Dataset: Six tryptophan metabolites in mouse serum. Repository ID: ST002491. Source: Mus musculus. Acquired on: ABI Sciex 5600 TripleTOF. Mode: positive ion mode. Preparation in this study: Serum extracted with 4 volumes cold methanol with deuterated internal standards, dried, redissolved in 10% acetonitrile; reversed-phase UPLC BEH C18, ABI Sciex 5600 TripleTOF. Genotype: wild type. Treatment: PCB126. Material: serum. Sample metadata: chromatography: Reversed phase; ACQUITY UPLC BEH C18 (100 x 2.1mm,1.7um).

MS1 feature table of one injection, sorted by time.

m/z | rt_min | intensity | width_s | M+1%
553.358 | 2.46 | 1.7e3 | 147 | 55
162.054 | 2.46 | 1.2e3 | 10 | -
470.327 | 2.46 | 1.0e3 | 17 | -
316.138 | 2.46 | 9.7e2 | 14 | -
352.238 | 2.46 | 7.5e2 | 29 | -
523.347 | 2.46 | 7.3e2 | 19 | -
614.414 | 2.46 | 6.6e2 | 21 | -
189.007 | 2.46 | 5.8e2 | 29 | -
265.085 | 2.46 | 5.4e2 | 14 | -
319.212 | 2.46 | 3.7e2 | 69 | -
215.018 | 2.46 | 3.7e2 | 10 | -
641.153 | 2.50 | 1.3e3 | 21 | -
227.089 | 2.50 | 8.5e2 | 40 | -
298.114 | 2.50 | 7.4e2 | 10 | -
459.257 | 2.50 | 5.8e2 | 33 | -
655.169 | 2.54 | 8.4e2 | 10 | -
772.514 | 2.54 | 3.1e2 | 21 | -
359.101 | 2.58 | 2.2e3 | 7 | -
297.108 | 2.58 | 1.4e3 | 12 | -
575.339 | 2.58 | 6.6e2 | 26 | -
173.078 | 2.58 | 6.6e2 | 10 | -
255.059 | 2.58 | 6.1e2 | 14 | -
579.409 | 2.58 | 5.8e2 | 24 | -
553.324 | 2.58 | 3.4e2 | 24 | -
773.562 | 2.58 | 3.0e2 | 57 | -
639.395 | 2.58 | 2.6e2 | 12 | -
487.289 | 2.58 | 2.2e2 | 12 | -
620.372 | 2.58 | 2.2e2 | 21 | -
355.130 | 2.58 | 2.1e2 | 19 | -
290.135 | 2.62 | 1.4e3 | 10 | -
239.101 | 2.62 | 9.7e2 | 12 | -
133.927 | 2.62 | 3.7e2 | 29 | -
510.338 | 2.62 | 3.5e2 | 14 | -
393.296 | 2.62 | 3.0e2 | 21 | -
201.074 | 2.62 | 2.9e2 | 10 | -
245.099 | 2.62 | 2.9e2 | 19 | -
407.264 | 2.62 | 2.5e2 | 21 | -
319.090 | 2.62 | 1.9e2 | 10 | -
367.150 | 2.65 | 1.6e3 | 14 | -
217.118 | 2.65 | 9.7e2 | 7 | -
267.132 | 2.65 | 3.6e2 | 10 | -
373.183 | 2.65 | 1.9e2 | 12 | -
354.129 | 2.69 | 5.4e2 | 12 | -
650.417 | 2.69 | 2.2e2 | 19 | -
496.320 | 2.69 | 2.1e2 | 19 | -
153.052 | 2.69 | 2.1e2 | 17 | -
314.164 | 2.69 | 1.9e2 | 14 | -
209.092 | 2.73 | 2.2e3 | 7 | -
192.065 | 2.73 | 1.1e3 | 7 | -
342.119 | 2.73 | 2.8e2 | 10 | -
136.076 | 2.73 | 2.0e2 | 12 | -
177.948 | 2.73 | 1.6e2 | 12 | -
190.934 | 2.73 | 1.5e2 | 12 | -
127.049 | 2.77 | 2.0e3 | 10 | -
364.101 | 2.77 | 7.3e2 | 10 | -
274.170 | 2.77 | 4.2e2 | 26 | -
561.360 | 2.77 | 3.1e2 | 24 | -
345.188 | 2.77 | 2.8e2 | 19 | -
216.127 | 2.77 | 2.6e2 | 29 | -
142.961 | 2.77 | 2.5e2 | 14 | -
299.184 | 2.77 | 2.4e2 | 17 | -
371.102 | 2.77 | 2.4e2 | 21 | -
687.475 | 2.77 | 2.4e2 | 12 | -
223.990 | 2.77 | 2.0e2 | 12 | -
755.518 | 2.77 | 1.9e2 | 14 | -
463.328 | 2.81 | 9.2e2 | 12 | -
691.422 | 2.81 | 8.2e2 | 7 | -
237.087 | 2.81 | 8.1e2 | 10 | -
700.491 | 2.81 | 6.3e2 | 33 | -
301.080 | 2.81 | 6.1e2 | 10 | -
468.323 | 2.81 | 5.9e2 | 19 | -
159.964 | 2.81 | 5.4e2 | 10 | -
335.127 | 2.81 | 5.0e2 | 26 | -
182.986 | 2.81 | 4.6e2 | 14 | -
613.409 | 2.81 | 4.5e2 | 21 | -
294.196 | 2.81 | 4.0e2 | 12 | -
360.208 | 2.81 | 3.9e2 | 38 | -
582.396 | 2.81 | 3.8e2 | 12 | -
236.940 | 2.81 | 3.5e2 | 26 | -
377.253 | 2.81 | 3.4e2 | 33 | -
145.929 | 2.81 | 3.0e2 | 59 | -
679.459 | 2.81 | 2.9e2 | 19 | -
403.230 | 2.81 | 2.8e2 | 12 | -
528.373 | 2.81 | 2.7e2 | 19 | -
643.451 | 2.81 | 2.6e2 | 21 | -
393.248 | 2.81 | 2.5e2 | 33 | -
258.886 | 2.81 | 2.3e2 | 12 | -
439.290 | 2.81 | 2.1e2 | 10 | -
139.963 | 2.81 | 2.0e2 | 21 | -
98.961 | 2.81 | 2.0e2 | 14 | -
534.334 | 2.85 | 2.6e2 | 24 | -
182.082 | 2.89 | 1.9e2 | 14 | -
107.048 | 2.93 | 1.7e3 | 10 | -
503.284 | 2.93 | 1.0e3 | 19 | -
619.366 | 2.93 | 9.7e2 | 12 | -
487.283 | 2.93 | 7.4e2 | 31 | -
333.226 | 2.93 | 7.1e2 | 19 | -
418.252 | 2.93 | 6.8e2 | 12 | -
601.435 | 2.93 | 6.8e2 | 19 | -
451.289 | 2.93 | 6.8e2 | 24 | -
208.944 | 2.93 | 5.6e2 | 38 | -
716.518 | 2.93 | 5.6e2 | 17 | -
114.971 | 2.93 | 4.6e2 | 14 | -
728.489 | 2.93 | 4.5e2 | 48 | -
402.219 | 2.93 | 4.5e2 | 12 | -
369.195 | 2.93 | 4.3e2 | 19 | -
465.307 | 2.93 | 3.0e2 | 64 | -
597.424 | 2.97 | 1.8e3 | 10 | 33
186.957 | 2.97 | 1.5e3 | 10 | -
448.297 | 2.97 | 1.4e3 | 14 | -
670.444 | 2.97 | 1.3e3 | 14 | 39
437.273 | 2.97 | 1.3e3 | 12 | -
470.332 | 2.97 | 1.1e3 | 12 | -
396.264 | 2.97 | 8.7e2 | 38 | -
97.968 | 2.97 | 8.3e2 | 83 | -
55.933 | 2.97 | 7.6e2 | 10 | -
677.404 | 2.97 | 7.6e2 | 12 | -
435.296 | 2.97 | 6.1e2 | 24 | -
525.327 | 2.97 | 5.0e2 | 21 | -
482.304 | 2.97 | 4.8e2 | 14 | -
115.964 | 2.97 | 4.7e2 | 31 | -
640.437 | 2.97 | 4.6e2 | 12 | -
60.044 | 2.97 | 4.0e2 | 24 | -
184.986 | 2.97 | 3.0e2 | 24 | -
171.990 | 2.97 | 2.9e2 | 26 | -
431.262 | 3.01 | 1.9e3 | 95 | 30
568.378 | 3.01 | 1.1e3 | 14 | -
605.386 | 3.01 | 1.0e3 | 17 | -
655.464 | 3.01 | 9.2e2 | 17 | -
385.216 | 3.01 | 9.0e2 | 14 | -
221.091 | 3.01 | 8.9e2 | 19 | -
347.243 | 3.01 | 8.5e2 | 14 | -
272.156 | 3.01 | 7.9e2 | 14 | -
415.230 | 3.01 | 7.7e2 | 33 | -
338.220 | 3.01 | 7.7e2 | 14 | -
801.553 | 3.01 | 6.8e2 | 14 | -
561.326 | 3.01 | 6.6e2 | 59 | -
388.238 | 3.01 | 6.3e2 | 14 | -
476.292 | 3.01 | 6.1e2 | 12 | -
71.928 | 3.01 | 5.6e2 | 14 | -
412.291 | 3.01 | 4.9e2 | 33 | -
210.924 | 3.01 | 4.6e2 | 29 | -
325.052 | 3.01 | 4.6e2 | 10 | -
234.947 | 3.01 | 4.6e2 | 33 | -
156.967 | 3.01 | 4.5e2 | 14 | -
258.139 | 3.01 | 4.2e2 | 38 | -
423.299 | 3.01 | 4.1e2 | 19 | -
130.158 | 3.01 | 3.2e2 | 40 | -
67.021 | 3.01 | 3.0e2 | 24 | -
154.966 | 3.01 | 2.7e2 | 31 | -
657.433 | 3.01 | 2.6e2 | 50 | -
56.942 | 3.01 | 2.3e2 | 24 | -
455.311 | 3.01 | 2.2e2 | 24 | -
193.144 | 3.01 | 2.2e2 | 40 | -
374.222 | 3.05 | 3.7e2 | 36 | -
190.045 | 3.13 | 7.2e2 | 10 | -
721.472 | 3.13 | 2.2e2 | 19 | -
381.080 | 3.17 | 2.2e3 | 10 | 31
189.043 | 3.17 | 2.1e3 | 7 | -
127.073 | 3.17 | 2.0e3 | 12 | -
204.008 | 3.17 | 9.6e2 | 7 | -
53.014 | 3.17 | 5.4e2 | 17 | -
231.159 | 3.17 | 3.0e2 | 33 | -
468.326 | 3.21 | 6.3e2 | 14 | -
691.424 | 3.21 | 5.8e2 | 10 | -
653.447 | 3.21 | 5.4e2 | 10 | -
558.421 | 3.21 | 4.9e2 | 12 | -
642.414 | 3.21 | 3.9e2 | 19 | -
200.036 | 3.21 | 3.9e2 | 10 | -
687.474 | 3.21 | 3.6e2 | 24 | -
773.558 | 3.21 | 3.4e2 | 21 | -
534.334 | 3.21 | 3.3e2 | 12 | -
496.318 | 3.21 | 2.8e2 | 14 | -
229.104 | 3.21 | 2.3e2 | 17 | -
357.152 | 3.21 | 2.0e2 | 17 | -
580.415 | 3.21 | 1.6e2 | 19 | -
336.131 | 3.25 | 4.2e2 | 21 | -
185.079 | 3.29 | 8.5e2 | 24 | -
611.362 | 3.29 | 3.4e2 | 31 | -
55.008 | 3.33 | 2.5e2 | 64 | -
56.012 | 3.33 | 1.3e2 | 14 | -
258.886 | 3.37 | 2.9e2 | 36 | -
155.068 | 3.37 | 2.2e2 | 21 | -
214.113 | 3.37 | 2.1e2 | 10 | -
225.073 | 3.41 | 1.4e3 | 26 | -
528.375 | 3.41 | 6.1e2 | 17 | -
548.350 | 3.41 | 5.6e2 | 17 | -
639.394 | 3.41 | 4.7e2 | 26 | -
641.409 | 3.41 | 4.6e2 | 24 | -
210.927 | 3.41 | 4.4e2 | 12 | -
215.015 | 3.41 | 4.0e2 | 10 | -
366.249 | 3.41 | 3.9e2 | 14 | -
302.010 | 3.41 | 3.7e2 | 21 | -
272.124 | 3.41 | 3.6e2 | 10 | -
195.063 | 3.41 | 3.6e2 | 17 | -
274.013 | 3.41 | 3.5e2 | 19 | -
149.024 | 3.41 | 3.5e2 | 19 | -
182.985 | 3.41 | 2.8e2 | 21 | -
379.233 | 3.41 | 2.5e2 | 19 | -
489.269 | 3.41 | 2.5e2 | 19 | -
